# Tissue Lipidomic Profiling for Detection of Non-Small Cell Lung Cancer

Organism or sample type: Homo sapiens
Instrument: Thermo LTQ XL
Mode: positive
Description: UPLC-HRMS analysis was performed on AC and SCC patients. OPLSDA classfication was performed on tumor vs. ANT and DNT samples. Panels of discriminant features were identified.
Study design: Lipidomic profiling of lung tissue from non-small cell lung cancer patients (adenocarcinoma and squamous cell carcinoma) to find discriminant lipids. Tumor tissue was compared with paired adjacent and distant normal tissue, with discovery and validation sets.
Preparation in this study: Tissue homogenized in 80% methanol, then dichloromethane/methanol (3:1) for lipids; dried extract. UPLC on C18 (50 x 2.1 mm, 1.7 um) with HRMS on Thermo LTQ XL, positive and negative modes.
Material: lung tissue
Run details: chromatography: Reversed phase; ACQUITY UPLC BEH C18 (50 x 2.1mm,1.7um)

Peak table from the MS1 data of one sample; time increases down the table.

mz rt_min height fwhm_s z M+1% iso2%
903.7419 16.23 1.1e6 27 - - -
843.7409 16.23 8.0e5 8 - - -
530.3241 16.27 1.7e6 7 - - -
877.7227 16.27 1.6e6 12 - - -
121.1246 16.27 1.5e6 15 - - -
1034.8966 16.29 8.1e5 14 1 67 -
956.8606 16.31 5.9e6 13 1 70 -
935.8027 16.31 4.2e6 8 1 54 29
914.8882 16.31 2.3e6 8 1 63 -
972.8941 16.31 1.9e6 10 1 81 25
951.7759 16.31 1.4e6 8 1 55 -
961.8173 16.31 8.0e5 15 - - -
925.7612 16.33 7.6e6 9 1 71 23
946.8791 16.33 6.5e6 8 1 60 23
100.5358 16.33 6.0e6 6 - - -
945.8613 16.33 5.3e6 10 - - -
605.5502 16.33 4.7e6 9 1 50 -
1008.8792 16.33 4.4e6 9 1 69 26
100.6472 16.33 4.0e6 7 - - -
888.8726 16.33 3.0e6 7 1 54 24
1081.9602 16.33 1.4e6 8 1 60 -
100.7587 16.33 1.4e6 5 - - -
103.4263 16.33 1.3e6 8 - - -
971.8779 16.33 1.2e6 12 - - -
100.6455 16.33 8.3e5 7 - - -
871.8671 16.33 7.7e5 6 - - -
103.5378 16.33 7.7e5 9 - - -
920.8623 16.35 5.3e6 8 1 53 -
899.7437 16.35 4.8e6 8 1 53 22
982.8662 16.35 3.6e6 8 1 61 20
579.5347 16.37 5.0e6 9 1 48 11
752.5587 16.37 2.2e6 9 1 61 -
502.2926 16.39 5.2e6 8 1 28 -
873.7294 16.39 4.7e6 13 1 56 17
894.8473 16.39 4.4e6 12 1 56 16
893.8315 16.39 3.5e6 15 - - -
480.3083 16.41 2.4e6 7 1 24 -
702.5427 16.41 1.5e6 8 1 50 -
862.8214 16.45 2.0e6 7 1 67 -
836.8057 16.45 1.9e6 6 1 57 -
